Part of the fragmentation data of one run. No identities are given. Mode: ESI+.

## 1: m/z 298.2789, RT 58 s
95.088;7 | 97.099;6 | 103.053;9 | 103.073;19 | 123.118;6 | 125.072;7 | 131.106;7 | 133.083;6 | 136.060;8 | 137.127;7 | 145.121;6 | 166.085;8 | 167.142;6 | 173.036;6 | 181.093;7 | 204.066;7 | 219.206;5 | 221.226;11 | 222.220;6 | 236.072;6 | 239.236;15 | 240.235;7 | 257.247;100 | 258.250;31 | 259.247;10 | 263.903;6 | 266.019;7 | 275.257;18 | 276.265;5 | 280.126;6

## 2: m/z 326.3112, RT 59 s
99.078;3 | 109.103;3 | 111.117;4 | 117.087;4 | 118.095;3 | 123.046;4 | 123.115;3 | 137.132;6 | 151.151;3 | 153.164;3 | 165.162;3 | 179.174;4 | 185.161;3 | 194.097;3 | 211.196;4 | 215.197;5 | 223.211;3 | 243.230;3 | 249.251;2 | 265.260;2 | 267.269;11 | 268.260;2 | 279.068;3 | 283.158;3 | 285.179;3 | 285.277;100 | 286.280;17 | 303.287;14 | 304.288;3 | 305.297;5 | 324.194;3

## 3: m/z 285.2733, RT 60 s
97.066;46 | 97.099;33 | 99.078;33 | 101.094;34 | 103.074;67 | 105.071;43 | 111.081;36 | 111.114;33 | 116.081;57 | 117.089;100 | 121.099;49 | 123.114;46 | 125.096;44 | 131.108;41 | 135.112;54 | 137.129;33 | 139.113;38 | 139.148;34 | 145.129;34 | 160.141;36 | 167.142;44 | 181.160;33 | 187.169;54 | 201.182;48 | 202.188;52 | 205.195;36 | 215.135;38 | 215.198;70 | 227.203;34 | 229.217;54 | 231.212;38 | 237.228;34 | 243.226;67 | 247.241;36 | 267.266;36 | 272.157;36

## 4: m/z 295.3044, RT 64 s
97.990;7 | 116.079;7 | 120.080;8 | 123.114;11 | 137.079;8 | 165.169;7 | 173.075;8 | 190.924;8 | 237.215;7 | 239.234;51 | 248.001;9 | 257.245;100 | 275.255;19 | 277.111;7 | 285.282;10 | 293.129;8

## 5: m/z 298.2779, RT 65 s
95.084;4 | 96.089;3 | 97.101;3 | 97.967;3 | 99.115;3 | 103.074;5 | 109.101;4 | 111.115;4 | 113.131;3 | 121.097;3 | 125.131;4 | 133.060;4 | 136.060;7 | 139.110;3 | 145.120;3 | 151.148;4 | 156.116;3 | 166.087;4 | 167.917;3 | 173.149;4 | 188.007;3 | 201.185;4 | 220.224;3 | 221.231;4 | 223.051;4 | 229.158;4 | 237.226;3 | 239.235;20 | 240.239;7 | 241.225;3 | 257.247;100 | 258.249;24 | 259.254;3 | 275.258;19 | 276.265;10 | 282.109;3

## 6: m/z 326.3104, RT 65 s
95.083;8 | 103.074;3 | 109.111;3 | 111.113;14 | 113.127;4 | 120.084;3 | 131.083;4 | 139.111;8 | 149.131;6 | 153.128;3 | 157.121;3 | 159.132;6 | 160.138;4 | 163.070;4 | 167.145;3 | 181.157;8 | 183.213;4 | 193.194;4 | 200.016;4 | 209.183;4 | 223.202;3 | 227.074;3 | 238.218;4 | 247.240;5 | 265.253;6 | 267.269;23 | 268.268;9 | 277.052;4 | 281.985;3 | 285.277;100 | 286.238;4 | 286.280;32 | 287.285;7 | 292.127;3 | 303.286;11 | 304.289;6

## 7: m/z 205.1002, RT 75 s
115.053;5 | 117.055;5 | 118.063;5 | 130.064;3 | 132.080;4 | 142.063;3 | 143.071;6 | 144.080;3 | 146.059;27 | 147.062;3 | 159.090;5 | 170.058;3 | 188.069;100 | 189.073;11

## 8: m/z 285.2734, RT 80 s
100.088;6 | 101.059;7 | 103.076;14 | 110.107;7 | 115.072;5 | 117.089;11 | 123.121;6 | 125.092;13 | 129.090;7 | 131.106;7 | 135.116;16 | 139.111;13 | 153.125;7 | 154.160;6 | 155.072;6 | 163.141;5 | 165.158;5 | 173.152;8 | 177.171;5 | 183.106;6 | 187.169;6 | 192.996;6 | 196.180;6 | 202.190;5 | 203.184;5 | 205.181;5 | 210.186;6 | 215.195;11 | 243.231;6 | 254.997;6 | 257.145;6 | 261.232;6 | 270.922;6 | 276.170;8 | 283.143;5 | 285.277;100

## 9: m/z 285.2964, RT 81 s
97.099;35 | 101.058;73 | 103.075;88 | 108.086;33 | 111.080;33 | 115.074;82 | 118.082;35 | 121.100;62 | 125.094;47 | 126.099;40 | 126.135;38 | 131.104;62 | 135.115;68 | 139.112;100 | 145.122;37 | 149.129;77 | 153.127;72 | 159.134;73 | 163.143;35 | 167.144;40 | 173.155;92 | 178.166;43 | 187.169;62 | 197.139;40 | 201.182;63 | 209.188;35 | 215.198;75 | 219.193;35 | 225.107;37 | 229.110;37 | 233.203;40 | 241.893;37 | 243.234;40 | 248.237;40 | 265.251;37 | 283.255;45

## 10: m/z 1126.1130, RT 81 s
103.049;7 | 115.057;7 | 144.088;6 | 146.058;18 | 159.088;7 | 170.066;7 | 171.077;6 | 187.068;7 | 187.797;8 | 188.069;76 | 189.071;18 | 195.070;6 | 205.096;100 | 206.039;6 | 206.096;38 | 207.101;8 | 211.092;8 | 227.080;6 | 301.001;6 | 330.113;8 | 331.969;7 | 338.122;6 | 348.099;7 | 482.845;7 | 525.892;6 | 597.122;8 | 646.440;6 | 661.970;6 | 786.431;7 | 789.990;16 | 808.603;6 | 818.004;8 | 876.956;7 | 922.003;52 | 923.020;8 | 957.661;7

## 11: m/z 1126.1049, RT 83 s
117.058;10 | 130.062;13 | 146.061;12 | 147.067;7 | 159.091;8 | 188.070;76 | 189.074;9 | 204.919;8 | 205.097;100 | 206.101;16 | 227.062;7 | 249.054;7 | 455.948;8 | 577.054;7 | 677.964;9 | 702.107;7 | 719.087;7 | 789.993;10 | 792.000;8 | 836.106;7 | 838.580;9 | 843.094;7 | 900.885;9 | 905.139;7 | 922.013;36 | 923.018;20

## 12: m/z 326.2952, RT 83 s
91.056;3 | 95.089;4 | 97.107;3 | 99.113;3 | 103.074;2 | 109.101;3 | 111.115;9 | 112.118;4 | 117.092;3 | 123.119;4 | 125.134;3 | 127.112;3 | 131.106;3 | 135.116;3 | 141.163;5 | 159.136;3 | 167.145;4 | 173.161;4 | 177.151;3 | 185.142;3 | 201.188;3 | 209.186;3 | 210.157;3 | 215.203;5 | 219.215;4 | 223.205;3 | 266.254;3 | 267.146;3 | 267.265;12 | 285.277;100 | 286.282;20 | 287.290;4 | 295.102;3 | 303.289;15 | 304.288;3 | 314.160;4

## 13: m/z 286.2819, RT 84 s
95.086;14 | 97.101;15 | 99.119;15 | 101.059;14 | 103.074;36 | 109.105;20 | 111.074;16 | 115.070;13 | 117.091;25 | 118.084;13 | 122.106;15 | 125.097;15 | 131.108;25 | 135.111;13 | 137.133;13 | 139.110;25 | 139.153;14 | 145.118;23 | 149.136;23 | 151.148;16 | 159.140;21 | 163.146;14 | 177.163;15 | 186.158;14 | 187.169;19 | 195.175;13 | 201.185;33 | 205.194;13 | 215.201;26 | 229.216;21 | 233.206;16 | 244.075;13 | 267.123;13 | 267.263;13 | 270.241;13 | 286.278;100

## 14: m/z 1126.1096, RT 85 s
142.064;9 | 144.076;6 | 146.062;15 | 146.092;6 | 159.089;11 | 170.051;6 | 188.068;71 | 188.105;6 | 189.069;11 | 190.074;9 | 204.080;5 | 205.096;100 | 206.101;10 | 245.964;6 | 410.193;5 | 501.159;8 | 508.014;8 | 566.968;5 | 634.901;5 | 675.982;5 | 677.995;7 | 724.953;6 | 726.935;5 | 789.978;4 | 922.006;35 | 923.009;22 | 923.994;6 | 925.018;4 | 953.709;7

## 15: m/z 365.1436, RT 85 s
118.064;45 | 128.035;50 | 142.067;48 | 146.056;31 | 149.063;48 | 151.082;45 | 160.103;57 | 165.164;48 | 180.075;62 | 188.068;100 | 189.077;45 | 205.095;81 | 206.095;50 | 215.135;50 | 232.045;48 | 235.071;55 | 245.063;50 | 307.989;45 | 359.240;45

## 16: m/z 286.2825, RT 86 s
97.062;26 | 97.098;34 | 101.052;27 | 103.076;42 | 107.082;24 | 110.067;27 | 111.078;26 | 113.066;30 | 116.066;23 | 117.089;24 | 125.093;41 | 125.134;23 | 139.110;90 | 143.104;33 | 145.118;29 | 146.128;26 | 153.125;91 | 153.166;35 | 172.140;24 | 173.154;33 | 183.108;40 | 187.166;28 | 188.168;28 | 201.181;52 | 205.193;27 | 215.198;34 | 229.214;26 | 230.165;26 | 233.206;26 | 240.149;26 | 245.135;28 | 257.253;24 | 258.016;27 | 265.251;36 | 283.262;29 | 286.280;100

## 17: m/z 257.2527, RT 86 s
99.082;42 | 101.057;43 | 103.074;79 | 111.114;36 | 115.074;36 | 117.092;100 | 123.116;70 | 125.092;28 | 125.134;49 | 126.099;42 | 131.107;42 | 136.122;51 | 137.129;36 | 139.108;87 | 145.122;30 | 149.130;57 | 159.131;36 | 167.145;36 | 168.920;43 | 173.150;38 | 181.171;40 | 183.176;36 | 184.918;45 | 186.036;45 | 187.165;30 | 195.172;36 | 195.915;45 | 197.131;62 | 213.916;32 | 215.195;45 | 219.211;66 | 220.106;42 | 255.121;36

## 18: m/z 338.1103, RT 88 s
110.073;77 | 118.062;77 | 120.080;77 | 165.128;100 | 181.088;73 | 183.095;73 | 207.096;85 | 296.052;92 | 335.200;73

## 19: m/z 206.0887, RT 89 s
91.055;3 | 115.053;12 | 116.058;3 | 117.056;10 | 118.064;9 | 119.070;3 | 130.064;7 | 131.070;2 | 132.080;5 | 142.064;8 | 143.071;10 | 144.080;4 | 146.059;43 | 147.061;3 | 159.090;14 | 170.058;5 | 181.953;2 | 188.070;100 | 189.074;9

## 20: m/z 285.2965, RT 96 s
89.058;37 | 90.901;36 | 101.054;32 | 103.076;36 | 111.081;34 | 117.091;100 | 121.099;47 | 125.095;36 | 125.132;39 | 135.114;39 | 139.109;56 | 143.105;41 | 144.121;37 | 149.130;51 | 153.123;41 | 155.082;46 | 159.134;37 | 174.154;37 | 177.146;41 | 181.158;34 | 182.160;41 | 187.167;51 | 191.164;34 | 194.174;36 | 199.174;37 | 201.180;71 | 216.206;36 | 219.182;37 | 224.854;34 | 231.209;39 | 241.247;37 | 243.234;36 | 249.258;37 | 262.941;41 | 267.266;37 | 283.269;34

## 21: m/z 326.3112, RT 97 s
98.110;4 | 103.075;3 | 109.103;4 | 111.975;4 | 113.070;5 | 117.092;4 | 123.117;4 | 135.039;4 | 137.128;5 | 153.161;4 | 159.130;3 | 165.130;5 | 167.086;4 | 175.980;4 | 178.152;4 | 187.169;4 | 191.175;4 | 201.188;5 | 215.200;5 | 244.973;4 | 248.101;4 | 248.248;4 | 249.264;4 | 261.123;4 | 267.269;14 | 268.268;3 | 269.276;3 | 285.277;100 | 286.280;23 | 287.278;5 | 301.036;5 | 303.285;14 | 304.284;6 | 305.288;4 | 307.146;4 | 311.189;4

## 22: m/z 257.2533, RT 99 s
89.054;37 | 95.085;45 | 97.098;39 | 103.077;73 | 109.102;37 | 113.133;47 | 115.076;78 | 117.088;61 | 131.110;78 | 132.110;47 | 135.129;41 | 137.131;51 | 142.093;41 | 145.119;37 | 149.129;45 | 157.121;47 | 159.138;49 | 160.025;37 | 163.133;43 | 163.149;37 | 171.140;41 | 187.160;80 | 199.101;41 | 201.178;39 | 202.188;47 | 203.186;37 | 211.000;45 | 219.208;100 | 221.122;45 | 224.976;43 | 237.210;65 | 238.212;47 | 240.013;37 | 240.235;45 | 246.035;43 | 255.121;37

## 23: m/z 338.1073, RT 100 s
107.086;19 | 128.033;21 | 183.098;20 | 216.098;19 | 240.241;19 | 280.229;19 | 292.094;22 | 319.138;21 | 321.273;19 | 338.106;100

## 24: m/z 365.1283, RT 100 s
118.086;87 | 137.127;83 | 145.030;87 | 149.063;100 | 184.988;100 | 205.090;96 | 241.099;83 | 251.091;83 | 317.184;83 | 357.231;91 | 363.166;74 | 363.227;83

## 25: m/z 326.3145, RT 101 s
95.082;5 | 103.074;4 | 109.102;7 | 111.114;8 | 115.059;6 | 120.084;4 | 121.099;10 | 123.116;8 | 127.148;9 | 137.129;4 | 139.115;10 | 143.113;4 | 145.130;5 | 146.124;4 | 151.143;4 | 163.070;4 | 163.144;4 | 167.078;4 | 177.110;6 | 187.166;4 | 201.187;5 | 215.203;4 | 244.230;5 | 265.251;15 | 267.266;18 | 268.271;5 | 269.275;6 | 285.277;100 | 286.282;38 | 287.292;4 | 303.179;8 | 303.290;17 | 304.296;4 | 313.741;6 | 314.238;5 | 318.190;5

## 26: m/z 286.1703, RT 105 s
97.065;54 | 101.057;57 | 103.074;100 | 104.079;28 | 107.088;36 | 109.037;33 | 109.097;30 | 117.090;58 | 121.104;29 | 123.118;75 | 129.088;55 | 139.110;32 | 143.113;32 | 145.120;29 | 146.123;33 | 149.130;35 | 155.077;32 | 166.090;35 | 167.141;41 | 171.139;29 | 196.183;29 | 199.174;35 | 201.192;39 | 204.981;32 | 215.201;42 | 216.201;48 | 225.233;29 | 229.068;33 | 230.212;36 | 243.221;33 | 247.237;36 | 249.189;29 | 252.037;35 | 257.247;32 | 258.249;29 | 266.262;29

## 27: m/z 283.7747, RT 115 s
110.056;34 | 110.071;29 | 116.068;95 | 117.090;29 | 121.102;32 | 122.106;35 | 127.085;31 | 137.136;34 | 139.113;29 | 142.104;32 | 145.121;29 | 147.115;35 | 155.082;29 | 173.156;31 | 177.116;34 | 179.092;34 | 187.164;31 | 195.173;29 | 215.191;40 | 215.211;37 | 223.096;32 | 225.227;34 | 229.210;29 | 230.083;31 | 232.108;37 | 236.946;32 | 247.240;100 | 248.248;31 | 265.250;68 | 266.259;32 | 267.016;38 | 268.972;32 | 269.149;29 | 269.203;31 | 269.242;32

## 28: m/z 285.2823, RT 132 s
93.067;22 | 97.103;20 | 101.057;21 | 103.074;100 | 107.084;20 | 110.069;24 | 116.072;20 | 121.102;39 | 125.096;25 | 128.146;20 | 129.102;23 | 130.091;22 | 131.109;20 | 135.117;54 | 139.109;21 | 145.122;23 | 149.134;71 | 157.096;20 | 159.134;47 | 163.149;35 | 177.162;37 | 178.164;24 | 189.121;20 | 191.178;35 | 195.170;22 | 197.137;23 | 201.179;42 | 205.204;24 | 212.977;23 | 215.202;64 | 227.203;22 | 229.216;36 | 243.234;24 | 251.063;21 | 253.096;20 | 265.060;20

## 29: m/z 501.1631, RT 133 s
98.063;5 | 110.071;5 | 112.085;5 | 115.055;5 | 116.072;5 | 137.057;9 | 156.071;6 | 157.096;5 | 181.048;5 | 185.069;6 | 206.976;5 | 223.066;5 | 225.170;5 | 243.128;8 | 273.155;5 | 274.105;5 | 281.145;6 | 297.151;5 | 307.107;5 | 309.068;5 | 324.201;6 | 350.101;5 | 385.220;5 | 387.694;5 | 388.219;5 | 391.194;6 | 415.196;5 | 425.083;5 | 429.220;5 | 441.378;5 | 443.314;8 | 482.898;7 | 491.803;5 | 498.269;9 | 498.550;6 | 501.157;100

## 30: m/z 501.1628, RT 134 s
121.987;5 | 140.045;6 | 151.084;4 | 159.967;4 | 163.067;4 | 169.140;4 | 171.095;4 | 185.077;5 | 186.085;4 | 192.028;5 | 196.035;5 | 215.144;4 | 227.089;4 | 243.134;3 | 249.057;4 | 251.116;4 | 263.135;4 | 278.169;4 | 283.141;3 | 359.139;4 | 377.220;4 | 388.705;5 | 405.695;4 | 406.219;5 | 412.255;4 | 425.152;4 | 435.151;5 | 468.007;5 | 481.222;4 | 481.737;6 | 483.409;6 | 498.257;5 | 499.039;4 | 501.157;100

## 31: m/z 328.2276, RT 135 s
93.070;6 | 103.075;6 | 110.075;8 | 116.081;7 | 117.090;6 | 119.062;7 | 121.102;6 | 123.116;13 | 136.076;13 | 139.108;8 | 141.125;7 | 153.164;8 | 183.087;8 | 183.114;9 | 183.151;11 | 189.154;9 | 197.127;7 | 204.976;9 | 206.070;7 | 211.150;7 | 215.137;12 | 215.199;13 | 229.149;13 | 231.167;7 | 237.222;8 | 267.268;18 | 268.274;6 | 283.878;8 | 285.136;7 | 285.277;100 | 286.278;23 | 287.285;7 | 303.206;9 | 303.287;21 | 304.052;7 | 328.226;15

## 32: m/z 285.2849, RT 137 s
91.051;27 | 97.101;27 | 103.075;90 | 108.082;35 | 109.099;48 | 111.082;56 | 121.084;24 | 126.098;24 | 129.095;24 | 135.116;35 | 149.127;52 | 153.132;37 | 156.072;26 | 159.091;24 | 159.131;24 | 163.143;26 | 165.164;24 | 173.152;61 | 175.121;24 | 181.157;31 | 185.094;28 | 193.123;27 | 197.128;49 | 201.182;48 | 215.198;29 | 227.197;27 | 229.212;43 | 231.140;29 | 243.136;37 | 243.229;38 | 244.062;29 | 247.242;31 | 259.103;26 | 261.228;27 | 265.260;28 | 283.153;100

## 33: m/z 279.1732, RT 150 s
103.055;20 | 110.071;5 | 120.081;100 | 121.081;7 | 122.088;6 | 132.101;5 | 133.108;6 | 137.099;7 | 144.965;5 | 161.129;5 | 166.086;27 | 167.089;12 | 173.051;5 | 179.103;5 | 181.193;6 | 182.066;6 | 186.088;5 | 187.091;5 | 192.988;5 | 202.069;5 | 205.192;6 | 217.143;5 | 218.093;7 | 223.087;6 | 227.119;6 | 231.111;15 | 231.143;7 | 232.110;8 | 233.166;14 | 234.109;5 | 234.167;8 | 236.087;9 | 238.034;6 | 263.128;5 | 266.162;7 | 277.118;8

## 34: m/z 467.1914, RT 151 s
95.084;7 | 100.040;8 | 120.080;8 | 124.042;8 | 125.061;9 | 168.110;7 | 177.913;7 | 179.055;8 | 184.111;7 | 187.041;7 | 194.128;8 | 199.112;6 | 201.123;8 | 206.022;7 | 208.099;7 | 219.137;8 | 227.171;8 | 229.144;6 | 235.120;8 | 237.008;8 | 240.125;7 | 243.091;7 | 251.132;8 | 268.073;7 | 270.140;7 | 277.142;7 | 284.199;7 | 323.121;7 | 335.128;8 | 349.205;7 | 383.735;8 | 389.105;7 | 402.218;7 | 418.237;7 | 426.190;8 | 467.186;100

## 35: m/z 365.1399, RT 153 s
104.052;5 | 116.072;5 | 120.077;5 | 127.034;5 | 129.102;5 | 132.055;6 | 146.061;6 | 197.124;6 | 199.070;5 | 219.125;6 | 243.096;9 | 251.091;5 | 254.191;5 | 263.141;5 | 272.075;6 | 275.199;5 | 283.155;5 | 303.089;5 | 334.091;5 | 363.182;7 | 363.210;6 | 365.135;100

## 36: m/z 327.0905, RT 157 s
97.101;9 | 101.096;8 | 109.099;10 | 111.115;10 | 117.090;8 | 121.095;8 | 125.096;11 | 129.086;9 | 137.135;9 | 167.150;9 | 175.040;12 | 201.193;8 | 205.050;7 | 215.137;15 | 217.079;10 | 223.196;8 | 242.131;10 | 249.258;10 | 253.112;9 | 267.266;16 | 271.023;9 | 285.276;100 | 286.053;8 | 286.273;24 | 303.284;8 | 304.295;8 | 311.114;5 | 324.166;8 | 324.198;8 | 325.121;9 | 325.160;22 | 325.197;10 | 327.086;16

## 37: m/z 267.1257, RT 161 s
91.054;4 | 95.087;4 | 105.067;11 | 109.101;10 | 115.054;22 | 116.058;6 | 120.080;18 | 123.114;4 | 128.062;14 | 131.050;5 | 132.050;4 | 133.099;4 | 141.067;10 | 142.075;8 | 143.051;7 | 145.063;7 | 157.060;7 | 159.080;9 | 166.090;4 | 170.066;6 | 175.071;6 | 187.075;11 | 189.088;7 | 205.118;4 | 207.098;14 | 217.087;5 | 218.088;5 | 220.100;6 | 221.116;13 | 226.021;4 | 232.144;4 | 233.078;5 | 237.113;5 | 249.110;100 | 250.113;18 | 265.138;12

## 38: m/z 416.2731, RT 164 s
110.071;6 | 123.046;6 | 129.104;6 | 136.076;13 | 147.114;7 | 148.111;6 | 168.066;6 | 169.136;9 | 184.003;6 | 185.163;16 | 186.164;11 | 199.179;9 | 201.055;6 | 205.101;6 | 213.158;24 | 215.145;6 | 217.128;6 | 230.122;8 | 233.133;7 | 249.159;8 | 279.102;9 | 285.065;6 | 326.238;6 | 343.231;11 | 344.238;9 | 362.205;6 | 365.675;7 | 384.128;6 | 395.342;6 | 396.263;6 | 398.225;6 | 399.086;6 | 407.711;6 | 413.674;6 | 414.260;7 | 416.268;100

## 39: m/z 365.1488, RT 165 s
103.057;88 | 105.071;76 | 125.092;58 | 140.066;58 | 167.071;100 | 173.122;58 | 175.147;61 | 189.088;61 | 194.111;61 | 197.161;67 | 203.147;61 | 207.116;67 | 223.098;70 | 243.095;45 | 251.093;42 | 280.139;64 | 284.176;61 | 301.064;64 | 305.131;58 | 315.183;64 | 345.141;70 | 363.083;85 | 363.134;64 | 363.201;64

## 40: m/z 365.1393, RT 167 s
144.059;72 | 156.074;69 | 167.070;78 | 182.085;72 | 186.020;72 | 198.067;59 | 199.176;63 | 201.117;63 | 203.081;69 | 207.112;56 | 209.103;66 | 214.084;72 | 215.056;66 | 220.136;59 | 229.137;59 | 235.104;59 | 263.183;75 | 285.267;59 | 295.077;63 | 297.106;59 | 311.126;66 | 313.104;100 | 313.192;59 | 326.001;63 | 349.153;72 | 363.166;53

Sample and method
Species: Homo sapiens
MS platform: maXis
Material: skin swab
Title: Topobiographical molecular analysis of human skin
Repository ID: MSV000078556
